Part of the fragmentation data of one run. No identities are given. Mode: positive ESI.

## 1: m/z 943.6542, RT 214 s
481.2999:17 482.3052:5 483.3157:100 484.3188:31 485.3222:5

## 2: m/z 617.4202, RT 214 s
109.0731:21 135.0554:5 145.0783:5 147.0568:7 213.1089:5
289.9317:6 290.9159:5 331.9422:9 351.9505:8 393.9637:21
413.9713:12 415.9668:10 455.9828:17 457.9768:6 475.9902:21
477.9859:33 540.0040:100 558.0167:33

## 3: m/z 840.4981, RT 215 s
116.0440:13 128.0817:12 156.0798:50 182.0976:10 213.1424:26
243.1556:14 270.1932:30 359.1340:26 397.2996:100 398.3032:22
444.1903:70 445.1941:21 482.3537:10 513.2744:8 571.2944:40
572.2955:11 598.3332:8 840.4965:23

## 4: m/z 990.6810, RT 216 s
481.2974:1 483.3155:17 484.3178:5 530.3433:100 531.3457:33
532.3499:6

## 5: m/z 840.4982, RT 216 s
116.0432:12 128.0816:14 156.0793:52 182.0978:12 213.1427:26
243.1553:14 270.1935:40 331.1380:10 359.1337:29 397.3000:100
398.3031:25 444.1905:73 445.1930:20 482.3543:13 513.2748:8
571.2932:40 572.2957:13 840.4952:23

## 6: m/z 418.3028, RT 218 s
70.0320:9 81.0373:4 88.0448:11 95.0559:3 102.0623:76
103.0670:6 120.0756:47 121.0770:5 164.0846:9 297.2676:11
350.2968:34 351.2910:12 364.3149:11 382.3243:100 383.3269:20
386.2752:7 388.2729:4 418.3027:12

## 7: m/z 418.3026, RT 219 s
70.0312:8 71.0160:2 88.0440:12 95.0557:3 102.0625:75
103.0657:5 120.0757:45 121.0779:4 297.2690:8 350.2975:35
351.2942:10 352.2909:2 364.3130:12 382.3243:100 383.3273:20
384.3282:3 386.2770:3 418.3027:4

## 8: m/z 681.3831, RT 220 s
164.0861:1 248.1130:2 251.1111:1 276.1093:2 279.1445:2
403.2161:2 425.2092:15 426.2122:3 439.2235:1 507.2893:4
508.2929:1 530.3181:1 681.3828:100

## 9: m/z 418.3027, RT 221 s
70.0314:10 71.0157:4 88.0449:16 95.0550:5 102.0624:82
103.0651:4 109.0727:3 120.0754:57 121.0786:4 297.2698:6
350.2964:41 351.2863:11 364.3129:14 382.3243:100 383.3280:19
384.3293:4 386.2780:4 418.3011:9

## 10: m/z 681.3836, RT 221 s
248.1142:2 251.1111:2 276.1104:1 279.1435:3 403.2169:1
425.2096:14 426.2125:3 427.2158:1 439.2270:1 507.2907:5
508.2954:1 681.3832:100

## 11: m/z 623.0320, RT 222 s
289.9317:5 331.9445:8 351.9506:6 393.9636:16 413.9708:12
415.9670:11 455.9835:16 457.9793:5 475.9895:16 477.9859:31
478.9865:4 540.0040:75 541.0068:9 558.0148:24 620.4426:4
623.0319:100

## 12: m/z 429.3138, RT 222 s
68.0161:1 100.0470:2 177.0825:1 195.0944:1 200.1283:18
201.1315:5 228.1256:1 327.2006:11 328.2014:3 329.2022:1
429.3135:100

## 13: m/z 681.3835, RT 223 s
248.1147:1 251.1118:2 276.1107:1 279.1445:3 403.2180:1
425.2098:16 426.2125:4 427.2157:1 439.2254:1 507.2917:5
508.2949:1 681.3832:100

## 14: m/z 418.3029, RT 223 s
70.0311:7 71.0151:3 88.0444:10 95.0550:4 102.0623:70
103.0656:3 120.0754:37 121.0772:2 283.2516:3 350.2979:33
351.2956:8 364.3130:11 365.3176:2 382.3236:100 383.3278:20
384.3303:3 386.2737:3 418.3029:4

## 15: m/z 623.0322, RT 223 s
289.9317:4 331.9440:8 351.9523:6 393.9638:17 413.9714:10
415.9664:10 455.9836:14 457.9795:4 475.9894:15 477.9863:28
540.0045:76 541.0065:8 558.0153:24 620.4427:5 623.0322:100

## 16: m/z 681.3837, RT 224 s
215.0725:1 248.1143:1 251.1112:3 276.1113:1 279.1445:4
280.1483:1 403.2163:1 425.2099:20 426.2143:5 427.2151:1
507.2909:6 508.2949:2 679.4344:1 681.3832:100

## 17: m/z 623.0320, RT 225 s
289.9312:5 331.9440:8 351.9515:6 353.9473:4 393.9637:16
395.9605:4 413.9718:9 415.9669:11 455.9833:13 457.9786:5
475.9896:15 477.9859:29 540.0041:76 541.0080:8 558.0159:25
619.4410:3 620.4417:5 623.0316:100

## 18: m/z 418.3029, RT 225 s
70.0316:4 88.0440:8 95.0567:2 102.0622:66 103.0657:5
109.0715:2 120.0756:53 283.2499:5 350.2965:36 351.2878:10
352.2956:2 364.3138:10 365.3193:2 382.3249:100 383.3278:23
384.3264:4 386.2761:2 416.3258:2

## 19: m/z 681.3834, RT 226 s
248.1137:1 251.1114:3 276.1107:1 279.1438:3 403.2188:1
425.2095:18 426.2133:4 427.2126:1 507.2901:6 508.2913:2
679.4293:1 681.3832:100

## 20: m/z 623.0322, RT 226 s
289.9322:4 331.9444:7 333.9406:3 351.9528:5 393.9637:16
413.9706:9 415.9677:10 455.9828:13 457.9799:4 475.9901:14
477.9852:26 478.9858:4 540.0038:72 541.0085:9 558.0155:23
619.4361:3 620.4436:5 623.0320:100

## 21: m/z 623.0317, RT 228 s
289.9313:4 331.9440:8 351.9518:5 393.9638:17 395.9600:3
413.9709:11 415.9666:9 455.9835:13 457.9802:4 475.9901:16
477.9852:28 540.0038:76 541.0071:9 558.0151:23 620.4426:4
623.0314:100

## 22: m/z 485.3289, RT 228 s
319.1002:1 345.2050:9 346.2123:2 347.2218:12 348.2245:2
375.1643:1 464.4045:1 465.4113:1 482.4149:1 483.2238:6
483.3149:3 483.4176:1 485.3314:100

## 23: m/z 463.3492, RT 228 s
91.0233:3 108.0524:2 136.0513:53 137.0543:5 139.0877:4
153.0795:14 158.0736:2 168.0810:100 169.0837:11 185.1089:67
186.1123:7 290.1812:5 291.1902:3 293.2102:2 323.2227:26
324.2256:6 325.2383:37 326.2419:8

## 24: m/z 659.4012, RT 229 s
85.0330:11 99.0145:25 109.0730:22 111.0165:44 115.0476:30
143.0469:100 147.0937:15 151.0882:12 155.0829:16 161.1101:18
175.0770:21 193.1028:27 221.1364:29 225.1317:14 229.1275:14
239.1482:13 257.1625:20 398.2772:12

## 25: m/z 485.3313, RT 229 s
345.2063:11 346.2105:3 347.2221:12 348.2276:2 375.1647:1
418.2261:1 447.3968:1 482.4130:1 483.2238:7 483.3172:4
485.3318:100

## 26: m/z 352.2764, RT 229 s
83.0539:31 95.0555:10 97.0705:13 98.0307:100 107.0590:10
109.0735:8 111.0523:9 111.0887:24 116.0437:99 121.0743:10
123.0908:19 125.0703:14 135.0928:18 140.0825:13 144.0581:18
158.0950:11 163.1273:19 352.2758:85

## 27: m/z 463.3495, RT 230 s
91.0235:4 136.0512:52 137.0550:4 139.0877:3 153.0799:14
154.0822:2 158.0740:2 168.0807:100 169.0836:9 185.1091:68
186.1112:7 290.1807:4 291.1898:2 293.2109:1 323.2230:32
324.2249:9 325.2388:31 326.2416:8

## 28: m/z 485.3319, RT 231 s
120.0754:1 345.2063:9 346.2101:2 347.2212:11 348.2251:3
418.2218:2 419.2285:1 420.2189:1 432.2385:1 482.4150:1
483.2253:2 483.3153:3 483.4196:1 485.3318:100

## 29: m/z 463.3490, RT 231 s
108.0514:1 136.0513:49 137.0551:5 139.0874:2 153.0793:14
154.0817:2 168.0807:100 169.0840:10 170.0844:1 185.1090:74
186.1130:8 187.1149:1 291.1945:1 293.2096:1 323.2224:25
324.2256:7 325.2386:33 326.2422:8

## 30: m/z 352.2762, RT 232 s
69.0356:16 83.0541:18 95.0568:8 97.0723:7 98.0305:75
107.0575:15 109.0739:14 111.0523:7 111.0890:17 116.0435:100
121.0743:12 123.0915:13 135.0906:8 149.1105:12 163.1275:10
237.2067:7 296.2104:8 352.2758:62

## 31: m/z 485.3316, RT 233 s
120.0755:5 345.2057:9 346.2672:4 347.2213:13 382.2407:3
418.2217:14 419.2242:3 420.2206:5 432.2372:4 434.2356:3
446.3998:3 450.2500:2 454.1972:4 464.4029:5 482.4167:5
483.3160:9 483.4200:4 485.3311:100

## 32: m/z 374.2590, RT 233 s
93.0456:4 98.0289:4 120.0144:3 121.0382:13 122.0412:3
134.0718:3 138.0291:4 166.0997:3 173.1125:5 177.1106:3
250.2375:4 327.1787:3 374.2585:100

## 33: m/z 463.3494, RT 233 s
105.0416:6 133.0616:4 134.0731:8 136.0510:47 139.0912:4
153.0793:8 168.0808:100 169.0842:10 185.1082:63 186.1115:6
323.2220:14 324.2253:6 325.2398:32 326.2426:6 380.3114:6
404.2926:9 422.3005:18 423.3067:6

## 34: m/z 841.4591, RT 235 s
256.1803:1 355.2799:1 366.2999:1 402.2932:1 425.2108:7
426.1976:1 427.2199:1 438.2681:1 439.2257:3 440.2386:1
474.2428:1 535.3233:2 667.3680:2 668.3721:1 839.5696:1
841.4597:100

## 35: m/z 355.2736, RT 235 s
79.0221:4 105.0423:5 116.0452:5 144.0570:14 145.0746:4
285.1663:2 355.2729:100

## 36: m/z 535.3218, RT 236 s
110.9780:1 279.1445:31 280.1475:6 332.1249:1 388.2447:1
390.2580:1 402.2922:6 403.2971:2 414.2682:1 415.2740:1
438.2684:1 439.2655:1 482.2310:1 491.3336:1 498.2685:1
532.3879:13 533.3890:3 535.3221:100

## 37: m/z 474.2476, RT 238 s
402.2913:100 403.2944:24 404.2973:3 438.2688:27 439.2721:7
440.2663:8 441.2711:1

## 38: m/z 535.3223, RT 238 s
279.1442:30 280.1473:5 297.1594:1 311.2849:1 374.2290:1
390.2573:1 402.2899:4 403.2945:1 438.2690:2 439.2714:1
440.2665:1 491.3298:1 498.2795:1 500.2487:1 532.3887:6
533.3922:2 535.3213:100

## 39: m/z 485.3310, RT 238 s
170.0958:3 342.2538:2 343.1893:1 345.2063:9 346.2086:2
347.2210:11 348.2268:4 382.2426:3 418.2208:5 432.2378:2
446.3952:2 456.1999:2 464.4026:5 465.4028:2 482.4155:8
483.3164:19 483.4196:3 485.3309:100

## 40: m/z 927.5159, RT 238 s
402.2919:49 403.2953:12 404.2989:2 438.2698:100 439.2731:26
440.2682:30 441.2701:7 474.2469:29 475.2509:8 476.2445:18
477.2482:4 478.2433:2

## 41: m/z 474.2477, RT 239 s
402.2914:100 403.2946:23 404.2974:3 438.2693:90 439.2731:24
440.2676:29 441.2706:4

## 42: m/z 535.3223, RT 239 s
279.1443:30 280.1481:5 374.2296:1 388.2433:1 402.2891:1
403.2999:1 438.2694:2 439.2751:1 440.2666:1 491.3303:1
532.3885:3 533.3983:1 535.3216:100

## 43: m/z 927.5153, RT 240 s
402.2917:24 403.2950:6 438.2697:100 439.2729:25 440.2676:31
441.2707:7 474.2471:24 475.2503:6 476.2448:15 477.2474:4
478.2437:2

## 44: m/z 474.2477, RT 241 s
402.2917:87 403.2948:21 404.2971:3 438.2695:100 439.2733:26
440.2677:30 441.2697:4

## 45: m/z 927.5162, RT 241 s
402.2918:20 403.2959:5 438.2699:100 439.2731:25 440.2680:31
441.2706:7 474.2471:24 475.2504:6 476.2447:16 477.2474:4
478.2432:2

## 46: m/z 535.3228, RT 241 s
279.1444:32 280.1471:4 390.2549:1 392.1955:1 402.2910:2
403.2952:1 438.2705:6 439.2748:2 440.2670:3 441.2709:1
491.3330:1 492.3330:1 532.3875:3 533.4004:1 535.3217:100

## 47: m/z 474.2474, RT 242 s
402.2913:64 403.2949:15 404.2989:2 438.2690:100 439.2726:27
440.2672:31 441.2704:4

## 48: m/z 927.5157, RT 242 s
402.2919:11 403.2946:3 438.2696:100 439.2733:25 440.2677:31
441.2704:7 474.2472:21 475.2501:5 476.2447:14 477.2480:3
478.2429:2

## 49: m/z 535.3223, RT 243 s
279.1443:33 280.1474:5 281.1489:1 400.1899:1 402.2899:2
403.2940:1 438.2700:6 439.2725:2 440.2670:3 441.2675:1
491.3326:1 532.3879:1 533.4046:1 535.3222:100

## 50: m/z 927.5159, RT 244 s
402.2916:8 403.2960:2 438.2696:100 439.2730:25 440.2677:31
441.2707:7 474.2469:20 475.2503:5 476.2445:13 477.2477:3
478.2430:2

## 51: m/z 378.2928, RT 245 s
83.0535:5 95.0554:3 97.0714:3 105.0413:3 107.0570:9
109.0742:7 121.0742:8 125.0698:4 135.0556:10 138.1033:20
148.0908:5 166.1015:79 167.1044:9 177.1429:6 184.1135:100
185.1179:7 195.1554:4 378.2921:14

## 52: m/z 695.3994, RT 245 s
265.1280:1 279.1444:4 280.1478:1 439.2255:14 440.2289:3
521.3077:2 522.3123:1 693.4482:1 695.3990:100

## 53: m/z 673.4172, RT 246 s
85.0334:13 99.0147:23 109.0733:11 111.0163:38 115.0481:32
137.1083:22 143.0464:100 147.0931:14 155.0849:12 161.1109:22
165.1063:14 175.0757:21 207.1201:26 221.1369:27 225.1320:34
239.1492:10 243.1444:11 257.1609:23

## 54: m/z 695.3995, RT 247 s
265.1284:1 279.1442:4 280.1480:1 439.2254:15 440.2297:4
441.2317:1 521.3074:2 522.3101:1 695.3997:100

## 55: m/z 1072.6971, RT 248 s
400.2758:100 401.2792:27 402.2821:4 695.3989:86 696.4031:31
697.4037:8 698.4070:1

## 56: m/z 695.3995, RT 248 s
265.1279:1 279.1448:4 280.1487:1 439.2260:15 440.2296:3
441.2321:1 521.3063:2 522.3111:1 695.3994:100

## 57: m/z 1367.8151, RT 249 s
695.3998:100 695.7512:1 696.1465:1 696.4028:49 697.4054:12
698.4066:2

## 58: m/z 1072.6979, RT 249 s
398.2598:2 399.2954:1 400.2760:100 401.2797:26 402.2829:4
404.2860:1 695.3994:92 696.4026:35 697.4044:8

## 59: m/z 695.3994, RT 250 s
265.1280:1 279.1447:4 280.1479:1 439.2258:17 440.2293:4
441.2309:1 521.3066:2 522.3091:1 695.3994:100

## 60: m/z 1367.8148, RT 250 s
695.4003:100 695.7514:2 695.8444:1 696.1470:2 696.4030:59
696.7586:1 697.4056:15 698.4062:2

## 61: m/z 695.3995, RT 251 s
265.1279:1 279.1448:3 280.1482:1 439.2256:14 440.2297:3
441.2317:1 521.3069:2 522.3104:1 695.3995:100

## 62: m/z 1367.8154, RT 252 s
695.4003:100 695.7515:2 696.1469:1 696.4031:56 696.7585:1
697.4055:14 698.4061:2

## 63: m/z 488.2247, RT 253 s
88.0445:9 120.0753:31 382.2443:37 384.2416:12 396.2609:9
418.2214:100 419.2263:24 420.2188:63 421.2224:15 422.2174:11
432.2377:32 433.2425:10 434.2347:19 450.2487:14 452.2455:11
454.1997:15 456.1966:16 470.2119:7

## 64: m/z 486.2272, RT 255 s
88.0450:6 120.0754:30 382.2437:31 383.2478:6 384.2434:7
396.2605:9 418.2223:100 419.2254:23 420.2201:56 421.2212:11
432.2383:31 433.2404:8 434.2344:19 450.2483:12 452.2482:6
454.1986:17 456.1978:15 486.2267:6

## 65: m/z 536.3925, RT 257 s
122.0337:8 133.0768:7 135.0561:4 160.0903:6 161.0742:31
162.0782:4 178.1025:100 179.0884:8 179.1052:11 196.1143:12
294.1950:38 295.1972:7 356.2502:14 374.2618:7 472.3385:25
473.3415:9 504.3653:37 505.3684:12

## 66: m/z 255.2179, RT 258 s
69.0353:34 79.0216:39 81.0382:54 83.0540:72 91.0233:19
93.0396:93 95.0556:84 97.0357:75 97.0717:60 107.0576:100
109.0730:54 111.0531:26 121.0749:82 123.0895:18 135.0919:98
139.0877:27 149.1098:61 163.1268:33

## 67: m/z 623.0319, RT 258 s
289.9313:5 331.9445:7 351.9514:5 393.9644:16 413.9710:9
415.9668:10 455.9827:14 457.9784:4 475.9895:15 477.9856:28
540.0039:74 541.0072:9 558.0148:24 623.0318:100

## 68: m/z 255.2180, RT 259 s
69.0357:37 79.0219:46 81.0376:56 83.0539:73 93.0399:91
95.0552:72 97.0350:57 97.0715:78 107.0573:87 109.0730:38
111.0533:22 121.0751:78 135.0920:100 139.0876:26 149.1088:75
163.1258:43 177.1446:23 219.1935:23

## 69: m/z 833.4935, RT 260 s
75.0107:7 85.0332:6 99.0145:17 101.0304:7 111.0163:35
115.0483:24 137.1083:12 141.0670:4 143.0466:100 144.0500:8
165.1063:5 175.0762:26 207.1200:14 225.1324:20 243.1442:28
244.1477:4 467.2961:5 485.3069:8

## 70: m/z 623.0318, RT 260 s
289.9326:4 331.9440:8 333.9402:4 351.9514:7 353.9480:3
393.9640:15 413.9712:10 415.9666:10 455.9834:14 457.9791:5
475.9904:17 477.9862:29 540.0041:78 541.0061:9 558.0156:26
623.0317:100

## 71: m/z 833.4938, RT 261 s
75.0111:8 85.0335:7 99.0148:17 101.0305:7 111.0163:37
115.0481:24 137.1083:13 141.0671:5 143.0464:100 144.0502:8
165.1065:4 175.0760:27 207.1200:14 225.1326:21 243.1441:30
244.1490:5 467.2961:4 485.3069:7

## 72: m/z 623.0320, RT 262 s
289.9320:5 331.9447:8 351.9516:6 393.9642:15 413.9712:10
415.9664:10 455.9827:14 457.9796:5 475.9899:16 477.9859:30
478.9833:4 540.0041:76 541.0059:9 558.0151:25 623.0316:100

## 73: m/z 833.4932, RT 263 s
75.0112:8 85.0331:6 99.0148:17 101.0304:6 111.0163:38
115.0484:24 137.1080:11 141.0671:4 143.0466:100 144.0505:7
165.1064:5 175.0760:25 207.1208:15 225.1328:21 243.1444:29
244.1472:4 467.2957:4 485.3084:5

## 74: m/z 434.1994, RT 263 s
152.0300:3 153.0381:11 154.0437:2 166.0474:4 302.1834:1
338.1611:3 344.2321:17 345.2350:4 380.2101:100 381.2139:23
382.2077:32 383.2109:5 398.2211:33 399.2247:8 400.2187:11
416.1882:3 418.1854:2 434.1992:6

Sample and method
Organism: Moorena bouillonii
Mass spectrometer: impact HD
Run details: shrimp association: shrimp; material: cyanobacterial biomass; setting: Saipan; extract: dichloromethane-methanol (2:1); latitude and longitude as deposited: 15.16 N, 145.76 E
Data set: Moorena bouillonii extracts
Tags: Cyanobacterium, Moorena bouillonii
